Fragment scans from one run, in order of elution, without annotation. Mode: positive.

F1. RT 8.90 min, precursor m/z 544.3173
[
104.9958(95)
105.0692(125)
120.9674(114)
122.0599(89)
124.0778(101)
177.0838(123)
185.2018(80)
200.9549(83)
201.9593(99)
266.0816(119)
271.7406(87)
280.2706(85)
308.9142(91)
336.9170(93)
341.2523(101)
408.3163(144)
441.2764(97)
451.4980(91)
510.3418(922)
510.5844(131)
510.8390(1000)
511.3585(250)
511.6507(85)
511.8555(125)
512.3487(146)
516.3341(82)
518.3439(99)
542.4279(82)
]

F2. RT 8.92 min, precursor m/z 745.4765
[
151.1497(479)
184.0751(597)
200.9492(1000)
226.9435(504)
227.9620(496)
234.1513(429)
252.8778(496)
259.1797(555)
265.9614(429)
269.0863(454)
270.9930(420)
359.3156(462)
367.3234(462)
387.2569(546)
389.2922(496)
401.0258(504)
404.9128(840)
417.3128(437)
420.3920(429)
476.3317(412)
486.8088(462)
507.3559(445)
560.3629(420)
677.4631(672)
679.1736(462)
679.4575(454)
729.4789(445)
742.4761(487)
]

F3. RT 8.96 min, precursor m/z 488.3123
[
158.9581(456)
177.1027(447)
183.1416(466)
203.1428(505)
212.1384(602)
216.9159(456)
244.1353(514)
256.9329(602)
261.1836(505)
263.1944(554)
267.1546(486)
276.1882(514)
285.2778(554)
313.7644(777)
323.2402(1000)
329.2380(524)
334.8606(592)
361.3264(573)
420.2668(816)
423.7910(456)
432.2810(631)
439.2188(476)
442.3190(476)
485.2920(486)
485.3534(456)
486.2537(621)
486.3239(932)
486.8058(486)
]

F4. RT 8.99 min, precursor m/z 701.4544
[
106.9567(150)
136.1124(172)
158.9624(290)
200.9473(162)
226.9510(1000)
235.0940(159)
242.9023(178)
262.1816(162)
263.1202(185)
276.2312(166)
289.1504(166)
294.1697(166)
294.9382(220)
329.2396(175)
362.9193(427)
373.1797(159)
389.1559(181)
391.2710(204)
405.2947(274)
415.2148(169)
431.2266(169)
459.2241(159)
533.4697(159)
545.3392(159)
571.5140(178)
633.4691(162)
697.6074(159)
699.4395(188)
]

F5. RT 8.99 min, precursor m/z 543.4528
[
134.9979(170)
187.1129(440)
200.9499(1000)
213.0699(411)
236.0592(326)
269.1198(461)
284.2099(270)
309.1808(369)
313.1830(234)
394.2606(312)
396.3300(348)
403.1820(128)
415.2675(248)
459.2710(334)
475.5516(128)
477.4066(135)
487.2889(206)
510.8555(404)
511.1209(170)
527.3875(241)
527.9680(241)
536.1760(227)
540.6322(220)
540.8544(334)
541.3821(319)
541.4330(369)
]

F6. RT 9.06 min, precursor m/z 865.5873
[
129.9858(569)
158.9655(547)
179.0705(684)
184.0737(905)
196.0686(600)
200.9559(663)
226.9539(737)
245.1248(695)
255.1048(537)
309.0510(569)
313.2722(695)
314.2648(589)
332.0946(579)
348.1771(569)
404.2172(537)
424.3356(537)
430.9038(579)
443.9315(789)
447.3438(832)
467.3678(1000)
589.4681(558)
592.7892(558)
595.3358(547)
700.4637(611)
730.4910(727)
803.4772(537)
819.8003(600)
848.5853(589)
]

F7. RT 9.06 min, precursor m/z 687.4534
[
133.0807(612)
155.0182(706)
183.0713(600)
219.0990(635)
226.9539(1000)
233.1114(553)
249.1608(635)
319.2591(600)
329.1165(577)
334.1287(530)
353.2646(647)
375.3392(530)
378.2674(577)
383.1719(612)
386.2556(565)
401.3015(541)
412.1784(695)
427.1937(565)
438.5054(718)
458.9165(577)
460.3629(859)
501.3900(577)
526.9801(530)
618.4514(565)
667.4061(659)
684.4699(565)
684.5820(600)
685.5791(682)
]

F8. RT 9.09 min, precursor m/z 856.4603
[
184.0739(572)
184.7933(513)
226.9513(689)
378.9016(409)
413.2780(383)
434.3352(364)
439.5143(370)
514.8827(676)
521.3256(390)
543.4711(377)
544.4697(435)
545.4778(364)
582.8782(351)
583.8749(370)
615.4359(357)
651.2935(383)
671.4874(1000)
672.4945(637)
684.4178(390)
694.3984(396)
703.4637(598)
718.8492(364)
729.3133(370)
769.4680(481)
806.5769(409)
831.4771(422)
852.5667(481)
854.6231(383)
]

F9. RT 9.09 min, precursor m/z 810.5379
[
114.0561(172)
120.9588(166)
124.9974(169)
150.1289(163)
184.0725(1000)
200.9554(175)
201.0348(182)
202.0519(163)
226.9457(412)
264.9274(166)
313.1168(206)
336.9355(246)
348.2847(200)
378.9101(185)
404.9256(366)
409.2180(160)
438.3094(166)
438.5109(185)
439.5054(169)
459.2361(169)
470.3356(166)
472.9016(366)
476.8885(175)
541.1451(160)
545.4686(175)
609.1620(219)
612.3960(160)
692.8260(178)
]

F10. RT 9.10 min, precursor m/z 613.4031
[
113.0618(1000)
133.1017(730)
135.1137(757)
136.0011(716)
146.0510(743)
149.0996(838)
158.9608(757)
184.9778(973)
204.1001(703)
206.0466(689)
245.1223(730)
259.2064(770)
267.1355(716)
276.1620(703)
304.9823(675)
329.2509(662)
336.9255(757)
341.2425(716)
353.1756(730)
356.1440(730)
359.2115(635)
372.2734(675)
409.3398(662)
430.0955(716)
453.0911(851)
468.4268(716)
545.4838(905)
546.4918(946)
]

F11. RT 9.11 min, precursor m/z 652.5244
[
95.0836(604)
107.9636(465)
119.0884(614)
158.9608(505)
165.1371(475)
165.1632(1000)
197.9826(604)
208.1861(604)
214.1114(604)
216.0114(485)
226.9533(564)
242.9145(446)
244.9696(505)
269.1494(515)
286.2706(554)
310.2137(535)
311.9273(564)
333.2860(495)
379.9152(673)
385.3262(475)
391.3226(475)
413.2589(683)
571.3434(456)
606.3033(456)
620.5234(485)
650.3254(485)
650.3344(475)
650.4061(614)
]

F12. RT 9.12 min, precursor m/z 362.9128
[
90.9769(252)
113.9055(192)
158.9625(1000)
159.1114(291)
161.0174(384)
161.1867(152)
181.9989(252)
206.1895(271)
226.9492(285)
228.9707(384)
235.1400(205)
294.9454(391)
305.2152(338)
315.3107(258)
327.2173(179)
361.1515(596)
361.1945(318)
361.2399(404)
361.3050(219)
]

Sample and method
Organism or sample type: Acropora yongei
Instrument: maXis
Preparation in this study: Coral tissue extracted in 70% methanol, amitriptyline standard added, methanol blanks on 96-well plates; UPLC C18 with maXis Q-TOF, positive ESI, data-dependent MS/MS.
Sample: material: coral tissue extract; method: C18 UPLC, positive ESI, maXis Q-TOF; extract: 70% methanol
Dataset: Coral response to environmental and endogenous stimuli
